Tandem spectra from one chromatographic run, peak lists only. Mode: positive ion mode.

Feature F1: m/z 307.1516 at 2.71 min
86.0946 : 7
105.0537 : 8
125.0956 : 8
127.0071 : 9
144.0605 : 8
156.0601 : 9
158.9955 : 10
162.0713 : 7
176.1133 : 7
179.0988 : 10
181.0490 : 8
188.9869 : 7
196.0027 : 8
196.0377 : 11
208.1076 : 8
214.8654 : 10
218.8151 : 11
238.0525 : 10
247.0442 : 11
248.9415 : 8
249.0389 : 8
249.1145 : 10
251.0531 : 9
252.1216 : 12
252.1547 : 8
272.0908 : 13
277.0516 : 8
282.9926 : 8
284.0563 : 7
285.0965 : 7
293.2442 : 9
294.0759 : 8
302.2038 : 11
305.0985 : 8
305.1347 : 23
307.1504 : 100

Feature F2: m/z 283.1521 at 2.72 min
83.0489 : 11
97.0989 : 12
105.0297 : 18
121.0271 : 12
123.0064 : 11
123.0393 : 47
124.0121 : 9
124.0477 : 20
127.0378 : 12
131.0673 : 12
141.0963 : 11
146.0593 : 11
147.0861 : 9
158.1286 : 11
165.0978 : 9
167.0661 : 10
172.0345 : 9
181.0477 : 42
195.0981 : 10
206.1029 : 12
209.2063 : 10
219.0191 : 11
219.1317 : 11
225.1072 : 16
230.0452 : 9
239.0356 : 11
246.1054 : 10
264.0915 : 17
265.1407 : 26
267.0754 : 12
269.0113 : 11
270.0567 : 19
271.0315 : 9
279.0567 : 18
281.1333 : 19
283.1501 : 100

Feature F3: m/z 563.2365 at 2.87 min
141.0894 : 5
148.0555 : 4
167.0689 : 6
181.0433 : 5
202.1126 : 5
209.0442 : 12
223.1291 : 6
225.0880 : 5
227.0598 : 31
233.0821 : 5
245.0666 : 42
246.0736 : 6
247.0350 : 6
247.0938 : 11
263.0794 : 39
267.1499 : 5
273.1094 : 4
301.0963 : 34
302.1060 : 8
319.1056 : 79
320.1135 : 9
337.1010 : 14
338.1111 : 7
342.1031 : 5
350.1243 : 4
363.1776 : 6
365.1225 : 7
371.1505 : 6
394.9174 : 4
409.1255 : 5
428.1678 : 10
483.1647 : 4
519.2427 : 4
547.3408 : 4
561.2419 : 7
563.2390 : 100

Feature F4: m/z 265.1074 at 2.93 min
76.0473 : 18
84.0795 : 17
99.0460 : 34
102.0889 : 18
105.0368 : 17
115.0574 : 17
117.0662 : 18
119.0868 : 17
123.1144 : 21
135.1067 : 17
139.0754 : 21
143.0042 : 20
143.0464 : 21
144.0555 : 17
145.0644 : 38
147.0461 : 28
155.0591 : 35
162.0606 : 17
173.0580 : 94
174.0663 : 26
175.0738 : 17
177.0066 : 20
190.0579 : 60
191.0674 : 20
191.1122 : 20
193.1367 : 17
202.0702 : 18
205.0883 : 100
209.1144 : 28
215.0217 : 31
217.0877 : 34
218.0904 : 18
246.1451 : 42
247.0276 : 21
249.1395 : 17
263.1207 : 18

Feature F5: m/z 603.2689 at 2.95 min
181.0479 : 2
191.0406 : 1
209.0485 : 6
227.0590 : 19
228.0612 : 3
245.0696 : 43
246.0714 : 4
263.0797 : 43
264.0840 : 4
281.0888 : 3
415.1638 : 100
416.1680 : 25
417.1658 : 6
419.1583 : 1
433.1749 : 5
456.1942 : 1

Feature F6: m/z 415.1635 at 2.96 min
111.0737 : 2
140.0537 : 2
153.0248 : 2
165.0232 : 2
166.0258 : 1
167.0701 : 1
171.0109 : 2
171.0335 : 4
172.0386 : 4
181.0481 : 2
183.0727 : 1
189.0412 : 4
191.0365 : 3
201.0476 : 2
205.0869 : 2
209.0144 : 1
209.0477 : 5
210.0492 : 2
215.0643 : 2
225.1068 : 1
227.0585 : 36
228.0585 : 2
245.0698 : 63
246.0727 : 10
247.0695 : 2
262.9654 : 2
263.0795 : 75
264.0793 : 5
269.7739 : 2
271.1270 : 1
281.0942 : 4
287.2736 : 1
288.1386 : 2
337.1880 : 2
363.1051 : 1
415.1628 : 100

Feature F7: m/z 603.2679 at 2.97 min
209.0475 : 4
227.0590 : 16
228.0640 : 1
245.0693 : 29
246.0716 : 3
263.0796 : 38
264.0812 : 3
281.0898 : 2
415.1633 : 100
416.1668 : 18
417.1658 : 4
433.1724 : 5

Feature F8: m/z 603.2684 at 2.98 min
105.0331 : 1
137.0564 : 1
166.0868 : 1
167.0686 : 2
189.0810 : 1
209.0467 : 4
227.0607 : 17
227.1625 : 1
245.0702 : 32
246.0770 : 2
263.0447 : 2
263.0798 : 33
264.0834 : 2
265.1078 : 1
265.1433 : 2
281.0922 : 2
315.1577 : 1
331.0960 : 1
337.1101 : 2
344.0720 : 1
366.1269 : 1
395.1991 : 2
397.1738 : 1
415.0976 : 2
415.1629 : 100
416.1641 : 20
417.1694 : 5
419.1466 : 3
428.1389 : 1
433.1189 : 1
433.1648 : 2
440.1414 : 1
443.2023 : 2
508.1809 : 1
569.1882 : 2
574.1996 : 1

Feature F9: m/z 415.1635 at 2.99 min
119.0831 : 5
123.0819 : 7
149.0604 : 7
150.0689 : 4
155.1062 : 4
173.0503 : 4
177.0007 : 4
177.0425 : 5
181.0794 : 7
187.0780 : 4
189.0437 : 9
197.0499 : 4
208.0553 : 6
209.0478 : 14
225.0221 : 6
227.0601 : 31
230.0587 : 6
233.0791 : 16
245.0327 : 7
245.0683 : 74
246.0497 : 6
246.0737 : 4
255.1733 : 4
263.0806 : 51
264.0875 : 11
270.1105 : 5
277.1137 : 5
281.0963 : 10
283.0282 : 4
312.0454 : 4
319.1721 : 4
343.0495 : 7
351.1563 : 5
387.1012 : 5
413.2285 : 5
415.1644 : 100

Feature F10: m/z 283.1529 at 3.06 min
99.0414 : 11
103.0216 : 8
105.0351 : 11
108.0031 : 7
121.0685 : 8
126.9785 : 9
131.0859 : 6
143.0861 : 5
147.9732 : 7
151.1102 : 4
155.1055 : 9
163.0845 : 5
169.0774 : 7
174.0375 : 6
177.0316 : 5
178.0830 : 4
178.9878 : 5
179.0041 : 7
183.0978 : 6
193.0519 : 6
194.0937 : 5
198.1314 : 6
210.0997 : 8
217.0819 : 5
230.9632 : 5
257.1052 : 5
261.0338 : 5
263.1670 : 5
264.2389 : 8
280.0619 : 8
281.1632 : 6
281.2112 : 6
283.1505 : 100

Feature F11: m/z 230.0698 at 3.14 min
77.0373 : 5
100.9901 : 2
105.0328 : 77
106.0347 : 9
109.0993 : 2
116.9854 : 1
119.0019 : 2
135.0544 : 1
137.0121 : 1
145.0156 : 4
149.0588 : 20
150.0628 : 13
152.0651 : 1
154.8391 : 2
160.9902 : 11
162.0002 : 1
163.0289 : 4
163.0761 : 1
179.0012 : 23
180.0057 : 1
180.1307 : 2
181.0136 : 2
181.0368 : 10
197.0119 : 29
198.0178 : 3
207.0536 : 6
212.1048 : 2
214.9721 : 1
215.0213 : 49
216.0289 : 1
225.0436 : 2
225.0640 : 5
230.0706 : 100

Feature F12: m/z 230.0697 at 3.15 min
77.0379 : 4
105.0330 : 59
106.0354 : 7
145.0198 : 6
149.0586 : 17
150.0628 : 14
151.0657 : 3
160.9872 : 8
163.0279 : 8
169.0866 : 2
179.0012 : 9
180.0050 : 6
181.0024 : 2
181.0360 : 3
187.7838 : 3
197.0122 : 24
197.9867 : 2
198.0150 : 3
202.0165 : 2
207.0553 : 8
212.1001 : 4
215.0218 : 36
216.0332 : 3
217.0512 : 2
221.0399 : 2
225.0650 : 9
230.0711 : 100

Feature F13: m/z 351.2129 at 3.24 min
85.0830 : 4
130.9783 : 4
133.0989 : 3
137.0504 : 5
138.0993 : 3
145.1009 : 4
153.9929 : 3
158.9940 : 4
167.1418 : 3
183.0626 : 4
190.9656 : 3
199.0651 : 6
217.0800 : 7
229.0773 : 4
235.0527 : 3
235.0900 : 3
248.0113 : 3
250.0928 : 4
267.0551 : 7
267.0888 : 4
271.0901 : 4
275.1281 : 6
277.0872 : 4
280.0699 : 4
285.0612 : 4
293.1685 : 4
294.0209 : 5
320.1273 : 5
327.1871 : 3
327.8801 : 4
331.1500 : 4
333.2068 : 11
335.1938 : 4
349.1141 : 4
349.1674 : 12
351.2125 : 100

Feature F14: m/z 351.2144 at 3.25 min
99.0427 : 5
108.0250 : 4
109.0203 : 3
126.0897 : 3
126.9791 : 3
137.0576 : 3
145.0482 : 3
150.1863 : 3
151.0380 : 3
165.0886 : 3
169.0393 : 3
201.0569 : 3
202.1140 : 3
207.1377 : 3
223.1353 : 4
227.0311 : 3
229.0728 : 3
235.0968 : 7
236.0924 : 4
243.0541 : 3
251.0896 : 3
251.1306 : 3
253.1391 : 4
255.0145 : 6
259.0375 : 3
267.0353 : 3
267.0584 : 3
273.1666 : 3
316.1892 : 3
331.1705 : 4
333.2002 : 4
338.1417 : 4
341.1096 : 5
349.1618 : 10
349.1965 : 9
351.2136 : 100

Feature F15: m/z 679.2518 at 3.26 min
99.0405 : 2
163.0736 : 3
179.1028 : 2
187.0572 : 2
203.0572 : 2
215.0270 : 2
229.0776 : 2
281.1175 : 2
291.1539 : 2
337.0527 : 2
337.1053 : 73
338.1065 : 8
339.1011 : 4
350.8227 : 2
353.2509 : 2
363.1423 : 2
363.1827 : 3
365.1351 : 100
365.1945 : 3
366.1363 : 18
367.1407 : 2
382.0342 : 2
382.9643 : 2
388.0421 : 2
421.1633 : 3
430.2447 : 3
451.0604 : 2
461.0340 : 2
464.0179 : 2
467.1488 : 2
496.9754 : 2
531.2920 : 2
585.5284 : 2
622.7587 : 2
662.9062 : 2
677.2704 : 2

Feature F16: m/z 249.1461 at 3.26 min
110.1046 : 3
118.9204 : 4
122.9988 : 6
161.0096 : 4
161.0588 : 3
166.1299 : 3
175.0432 : 3
178.9972 : 5
179.0659 : 4
186.0921 : 2
189.0563 : 4
193.0868 : 3
198.9936 : 2
203.0820 : 4
208.0184 : 3
210.0620 : 4
213.0290 : 5
215.0003 : 4
215.0239 : 4
223.1158 : 3
225.0416 : 3
227.0644 : 3
229.0618 : 5
229.0780 : 6
233.0285 : 2
233.1082 : 2
233.1469 : 4
239.0790 : 4
242.0323 : 4
249.1433 : 100

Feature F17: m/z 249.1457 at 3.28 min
85.0070 : 3
97.0634 : 4
105.0292 : 9
123.1124 : 4
129.0535 : 5
132.0547 : 4
136.9274 : 7
155.0791 : 4
158.0488 : 4
166.1252 : 4
169.0535 : 5
187.0719 : 5
189.0021 : 6
194.1026 : 4
199.1398 : 6
209.0944 : 4
211.0773 : 9
214.9950 : 6
216.0234 : 6
219.0515 : 6
223.0518 : 4
231.0316 : 5
237.0316 : 8
239.0600 : 6
240.0809 : 5
241.0641 : 4
247.1232 : 4
249.1459 : 100

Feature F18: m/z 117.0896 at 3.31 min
75.0455 : 6
81.0589 : 2
87.0242 : 2
87.0417 : 15
89.0578 : 28
92.9476 : 2
101.0594 : 2
117.0901 : 100

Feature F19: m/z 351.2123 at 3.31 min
113.0292 : 4
121.0270 : 8
123.0785 : 6
155.0381 : 9
159.1058 : 6
160.0470 : 4
172.1180 : 5
173.0562 : 4
187.1436 : 5
191.0612 : 5
193.1344 : 4
194.9654 : 4
196.1082 : 5
196.1384 : 6
196.9958 : 9
199.0952 : 5
205.0726 : 7
209.0706 : 11
210.1313 : 5
229.0852 : 8
235.0915 : 10
240.1478 : 5
241.1547 : 5
250.2542 : 6
270.1188 : 10
293.1343 : 9
303.1108 : 6
307.1441 : 19
313.0148 : 7
326.8624 : 7
327.1263 : 6
333.2019 : 5
335.1923 : 6
349.1776 : 7
349.2043 : 8
351.2136 : 100

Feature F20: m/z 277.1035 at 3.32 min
98.1046 : 3
105.0311 : 3
117.0898 : 4
123.1135 : 3
147.1128 : 3
148.0849 : 3
149.0351 : 4
152.9545 : 5
172.1262 : 3
181.0869 : 3
191.0139 : 3
193.1526 : 7
201.0527 : 4
205.0719 : 3
207.1337 : 3
209.0963 : 3
215.1387 : 3
217.0396 : 3
221.1136 : 5
221.9332 : 3
232.0895 : 6
237.8807 : 4
239.1633 : 3
243.0094 : 5
245.0983 : 4
251.1723 : 3
256.1078 : 5
259.1508 : 4
261.0173 : 4
261.1467 : 3
265.1286 : 5
267.0849 : 5
268.0883 : 3
270.0156 : 3
271.0996 : 3
277.1034 : 100

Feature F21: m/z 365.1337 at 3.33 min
89.0570 : 1
91.0529 : 1
119.0792 : 2
129.0532 : 1
160.9956 : 1
168.0655 : 1
181.0453 : 1
181.0845 : 1
184.0039 : 1
197.0105 : 1
211.0813 : 1
215.1784 : 1
215.9964 : 2
219.0674 : 1
231.1410 : 1
243.1029 : 2
244.1058 : 1
255.0907 : 1
265.1052 : 1
267.1458 : 2
277.1219 : 1
283.0806 : 1
289.1422 : 1
303.1644 : 1
305.1017 : 1
317.0064 : 2
317.0910 : 2
323.9909 : 1
335.1861 : 1
337.1064 : 1
339.2267 : 1
345.1292 : 1
351.1579 : 1
363.1842 : 4
363.2279 : 1
365.1357 : 100

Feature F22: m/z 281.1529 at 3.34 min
95.0828 : 7
107.0473 : 85
108.0508 : 10
117.0668 : 7
123.0435 : 13
131.0876 : 5
133.0625 : 26
137.0947 : 6
147.0784 : 19
151.0753 : 9
158.9942 : 6
163.1100 : 6
171.0637 : 8
171.1137 : 7
181.0632 : 11
185.1001 : 6
186.9701 : 6
187.1052 : 15
190.0803 : 7
193.0735 : 7
199.0749 : 14
207.1001 : 6
209.0944 : 7
211.0718 : 22
212.0760 : 12
213.0846 : 8
221.0972 : 11
227.1281 : 10
236.0753 : 9
237.1508 : 6
259.1246 : 6
262.1464 : 9
263.2781 : 6
273.7585 : 9
278.1438 : 7
281.1508 : 100

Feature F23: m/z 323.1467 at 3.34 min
103.0395 : 4
117.0950 : 5
118.0000 : 3
121.0614 : 3
123.0727 : 3
125.0588 : 3
127.0886 : 3
135.0794 : 4
148.0480 : 3
168.1048 : 4
177.0146 : 3
177.0867 : 3
197.0934 : 4
203.0141 : 3
218.0725 : 5
224.0971 : 4
235.1214 : 4
250.0012 : 5
251.1075 : 4
263.0656 : 4
265.0827 : 4
268.0956 : 4
282.0276 : 5
286.1489 : 6
293.1963 : 3
298.0205 : 4
301.1004 : 3
304.1688 : 4
307.0817 : 3
307.1894 : 4
307.2686 : 3
309.0614 : 3
321.0722 : 3
321.1655 : 7
321.2179 : 4
323.1435 : 100

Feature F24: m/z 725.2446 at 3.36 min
81.0324 : 7
97.0273 : 7
127.0754 : 6
181.0428 : 9
202.1239 : 6
205.0697 : 8
265.1203 : 7
271.1206 : 6
302.0799 : 8
303.0595 : 8
303.0855 : 9
329.9818 : 6
331.1573 : 6
338.0836 : 8
347.0125 : 6
365.1398 : 6
381.1848 : 7
395.2339 : 7
407.0414 : 7
407.1134 : 6
407.2202 : 7
409.2535 : 6
411.1581 : 6
417.1188 : 7
479.1036 : 6
507.7065 : 10
513.1592 : 6
541.1584 : 6
541.2528 : 8
544.1927 : 7
550.2014 : 7
595.0966 : 6
597.1941 : 6
707.2462 : 8
721.9147 : 10
725.2444 : 100

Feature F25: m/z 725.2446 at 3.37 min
123.0455 : 13
181.0455 : 23
196.9841 : 9
243.0884 : 9
245.1432 : 11
259.0814 : 8
260.0790 : 11
290.9947 : 8
297.1725 : 9
325.1585 : 8
338.0953 : 9
348.1083 : 8
395.1071 : 9
406.6938 : 9
407.2036 : 10
409.1794 : 9
415.0878 : 12
444.2159 : 9
474.6666 : 10
479.0933 : 10
483.1891 : 11
518.7681 : 11
519.1657 : 9
520.1815 : 10
525.2486 : 11
530.9709 : 9
554.1259 : 11
563.2153 : 10
566.3730 : 8
569.1332 : 10
575.5488 : 9
580.0621 : 11
660.2100 : 8
691.0391 : 9
723.3766 : 13
725.2444 : 100

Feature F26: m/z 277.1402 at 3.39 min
99.0789 : 8
105.0336 : 21
115.0644 : 6
121.0878 : 6
133.0673 : 9
149.0571 : 16
149.1322 : 13
154.0480 : 11
160.1101 : 7
167.0819 : 10
172.0373 : 11
179.0041 : 18
183.1358 : 7
190.0959 : 7
192.1009 : 5
198.0145 : 6
199.0728 : 14
201.0101 : 8
204.0480 : 7
214.9696 : 8
233.0363 : 11
239.0567 : 6
241.0786 : 9
248.0925 : 6
255.9730 : 8
257.0323 : 6
259.0791 : 7
260.1381 : 9
261.1487 : 15
264.1106 : 7
274.0117 : 9
277.1406 : 100

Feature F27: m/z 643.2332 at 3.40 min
149.0585 : 15
151.0376 : 100
151.1747 : 9
169.0504 : 30
181.0489 : 14
211.0630 : 11
233.0773 : 11
244.1078 : 8
261.0729 : 9
281.1031 : 8
313.0941 : 63
313.1432 : 8
325.9805 : 12
328.2258 : 9
330.1451 : 8
331.1612 : 11
338.1026 : 10
343.1501 : 11
365.1365 : 9
423.1695 : 9
475.1763 : 8
489.1203 : 8
495.0908 : 9
495.1852 : 8
509.2326 : 8
540.5093 : 8
542.1736 : 9
544.0837 : 9
549.7014 : 10
582.1320 : 8
587.0784 : 9
606.2339 : 8
616.6197 : 8
618.7610 : 8
623.2439 : 11
641.2837 : 9

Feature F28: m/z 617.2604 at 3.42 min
82.9800 : 3
142.9773 : 3
167.0694 : 3
177.0883 : 3
190.9984 : 3
241.9448 : 3
243.2856 : 3
277.1410 : 5
280.0356 : 4
283.1764 : 3
291.0320 : 3
305.1251 : 5
308.1940 : 4
309.0567 : 4
312.0891 : 3
327.2369 : 3
337.1024 : 4
347.1497 : 3
349.9683 : 3
359.1263 : 4
381.0511 : 3
394.0483 : 3
411.0985 : 3
429.6929 : 3
431.1632 : 4
435.2571 : 3
456.9833 : 3
476.5321 : 3
515.1172 : 3
519.1557 : 3
583.2242 : 4
585.1969 : 3
600.2267 : 5
601.7147 : 3
614.2523 : 7
617.2560 : 100

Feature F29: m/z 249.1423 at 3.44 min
77.0370 : 51
99.0804 : 80
109.0990 : 90
123.1189 : 43
126.9717 : 53
132.0387 : 55
146.9812 : 65
163.1099 : 49
173.0139 : 82
175.1122 : 59
179.0684 : 33
179.9810 : 57
193.1590 : 61
204.0339 : 35
204.0992 : 45
215.0240 : 92
216.1141 : 47
219.0917 : 51
220.0875 : 63
227.1293 : 100

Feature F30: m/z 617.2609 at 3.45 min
99.0793 : 11
133.0835 : 8
136.0267 : 10
152.0416 : 8
185.1140 : 9
190.1289 : 8
213.9617 : 10
245.0877 : 8
249.2653 : 10
261.0849 : 8
269.9963 : 10
274.0219 : 8
279.0411 : 10
292.9224 : 8
305.1431 : 12
333.0757 : 8
333.1134 : 9
337.1066 : 29
367.1212 : 13
373.0382 : 8
377.0800 : 9
386.1198 : 8
387.1561 : 8
389.0010 : 10
407.9824 : 12
418.0986 : 13
474.1269 : 11
474.1961 : 10
501.0809 : 10
509.5435 : 11
523.1738 : 10
526.2016 : 8
531.0831 : 11
533.6152 : 13
615.1456 : 9
615.2381 : 100

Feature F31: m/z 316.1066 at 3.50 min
87.0445 : 2
94.9086 : 1
99.0433 : 2
105.0318 : 8
106.0408 : 2
115.0390 : 2
149.0588 : 100
150.0627 : 10
158.9932 : 1
199.0742 : 2
202.0936 : 1
207.0768 : 1
210.0640 : 2
211.0739 : 2
219.0137 : 2
229.0873 : 1
237.0214 : 1
245.1430 : 1
249.1373 : 1
250.0894 : 2
259.0901 : 2
261.0542 : 1
286.1008 : 2
291.0333 : 1
316.1068 : 20

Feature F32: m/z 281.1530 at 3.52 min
90.9754 : 8
92.0549 : 7
99.0405 : 7
99.9863 : 8
107.0464 : 26
111.0443 : 7
155.0633 : 7
155.0896 : 7
164.1297 : 11
165.0474 : 8
165.0703 : 7
167.1097 : 7
169.9772 : 7
178.0801 : 10
179.0820 : 11
180.0533 : 7
181.0659 : 7
183.0795 : 11
184.0838 : 11
197.0640 : 38
197.0901 : 8
199.0739 : 20
207.0788 : 12
207.2662 : 8
210.0659 : 16
211.0749 : 83
212.0738 : 15
213.0761 : 11
225.0885 : 28
225.1263 : 9
234.0271 : 7
240.1093 : 11
245.1302 : 12
247.1243 : 8
262.0946 : 7
281.1554 : 100

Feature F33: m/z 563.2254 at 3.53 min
123.0863 : 4
195.1656 : 2
197.0065 : 3
204.0646 : 2
231.0491 : 3
249.1095 : 25
249.1459 : 11
251.1233 : 3
262.0981 : 3
273.0615 : 3
301.1072 : 2
305.0645 : 2
323.1553 : 3
334.1055 : 3
335.1816 : 3
337.1042 : 100
338.1091 : 16
339.1093 : 3
346.9896 : 2
355.1269 : 3
357.2167 : 3
365.1339 : 5
395.2639 : 2
400.0289 : 2
403.0745 : 3
424.0677 : 3
445.7051 : 3
499.1462 : 3
503.1996 : 3
504.6091 : 3
506.7309 : 2
521.3439 : 3
524.1581 : 3
527.2760 : 3
536.1749 : 2
553.4792 : 2

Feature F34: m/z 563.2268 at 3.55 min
113.0569 : 4
139.1099 : 5
150.0594 : 4
157.1057 : 4
161.0924 : 5
163.0746 : 5
180.0808 : 4
185.0574 : 5
238.0912 : 4
241.0750 : 4
249.1070 : 33
249.1524 : 8
276.1649 : 4
283.0948 : 4
324.1062 : 5
326.1039 : 5
331.1173 : 6
334.1114 : 6
335.1827 : 4
336.0371 : 6
337.1032 : 100
338.1036 : 27
349.1665 : 6
365.1344 : 7
381.1846 : 5
402.9622 : 4
407.1425 : 4
408.0834 : 5
409.1780 : 6
426.1113 : 4
455.8312 : 5
472.3320 : 4
512.0123 : 4
518.1566 : 5
560.3268 : 4
561.3054 : 5

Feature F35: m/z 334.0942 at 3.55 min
105.0328 : 10
107.0460 : 2
123.0481 : 2
127.1089 : 2
147.9400 : 2
149.0590 : 100
150.0633 : 14
157.0690 : 2
168.9874 : 1
178.9971 : 2
182.9688 : 2
184.0736 : 2
197.0959 : 2
204.0663 : 2
207.1055 : 3
209.0699 : 2
211.0565 : 2
229.0392 : 2
235.0449 : 3
241.0501 : 2
242.0628 : 2
246.1057 : 2
249.0551 : 3
252.0423 : 2
254.0138 : 2
257.8936 : 2
259.0739 : 2
267.0520 : 2
294.0499 : 2
294.1154 : 3
297.1486 : 2
303.1249 : 2
307.0553 : 2
331.2151 : 2
332.2143 : 2
334.0977 : 9

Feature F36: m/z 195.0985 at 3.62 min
89.0578 : 5
99.9861 : 6
123.0814 : 10
133.0967 : 7
134.9311 : 9
135.0412 : 6
137.0993 : 6
154.9409 : 9
155.1463 : 9
172.9483 : 8
172.9769 : 4
178.9853 : 5
185.0874 : 5
195.0971 : 100

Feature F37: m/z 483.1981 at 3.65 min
80.0540 : 5
131.0689 : 6
136.9288 : 6
139.0673 : 4
153.0928 : 5
157.1036 : 6
170.0697 : 4
173.0803 : 5
181.0653 : 4
224.0972 : 5
225.0356 : 5
247.1073 : 5
255.0991 : 6
283.1523 : 4
283.1682 : 5
287.1174 : 4
295.0621 : 4
325.1372 : 6
329.1657 : 4
338.0444 : 4
382.0598 : 5
385.0546 : 4
400.1663 : 4
400.9330 : 5
407.1017 : 4
407.1389 : 4
409.1381 : 5
410.1994 : 4
431.1698 : 6
460.7717 : 5
465.3373 : 4
480.2804 : 4
480.6973 : 4
481.1603 : 7
481.2395 : 10
483.1963 : 100

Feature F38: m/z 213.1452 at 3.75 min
87.9843 : 7
97.1019 : 6
99.0391 : 4
105.0456 : 6
122.0005 : 5
131.0815 : 9
135.1142 : 6
136.1197 : 5
140.9890 : 9
141.0883 : 5
149.0614 : 13
150.0654 : 5
151.0754 : 4
151.0865 : 6
154.1306 : 6
166.1030 : 7
171.0372 : 6
181.0633 : 6
184.0010 : 6
194.1341 : 5
197.0148 : 6
203.0856 : 9
205.0797 : 5
213.1464 : 100

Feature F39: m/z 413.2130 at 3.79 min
81.0315 : 8
115.9536 : 7
121.0624 : 7
125.1027 : 9
127.1122 : 7
128.0764 : 9
131.0871 : 7
139.0424 : 7
149.0442 : 7
155.0725 : 7
163.0400 : 7
176.9997 : 9
177.0567 : 9
195.1376 : 13
208.0749 : 7
209.1156 : 7
212.0837 : 6
217.0863 : 7
231.1065 : 6
239.0171 : 9
267.0557 : 7
271.1360 : 7
283.1528 : 6
294.9244 : 7
305.1784 : 7
307.1236 : 8
323.0776 : 7
332.0999 : 7
333.1623 : 7
377.1864 : 6
377.2226 : 8
380.0252 : 6
393.2633 : 11
408.9090 : 8
411.1521 : 8
413.2152 : 100

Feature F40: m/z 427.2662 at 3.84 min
81.0666 : 4
106.0358 : 4
125.0964 : 5
139.1075 : 4
144.1108 : 5
149.0956 : 4
158.1095 : 5
159.1166 : 4
161.0653 : 5
171.1123 : 6
175.0432 : 4
175.0777 : 4
181.0462 : 4
181.0885 : 5
185.1947 : 4
206.0966 : 4
219.0424 : 5
231.0245 : 5
231.0835 : 4
247.1094 : 4
248.1406 : 5
255.1364 : 6
256.1162 : 4
257.1915 : 5
279.0820 : 5
280.0988 : 4
283.0626 : 4
342.0658 : 4
366.9984 : 4
375.1753 : 4
376.8664 : 4
379.0779 : 4
379.1878 : 5
409.1128 : 4
425.2183 : 12
427.2670 : 100

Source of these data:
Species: Homo sapiens
Acquired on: maXis
Preparation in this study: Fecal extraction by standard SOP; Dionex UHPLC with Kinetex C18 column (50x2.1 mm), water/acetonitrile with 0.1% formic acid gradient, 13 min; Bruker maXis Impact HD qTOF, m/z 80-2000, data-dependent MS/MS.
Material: feces
Dataset: Danone fermentation study
Repository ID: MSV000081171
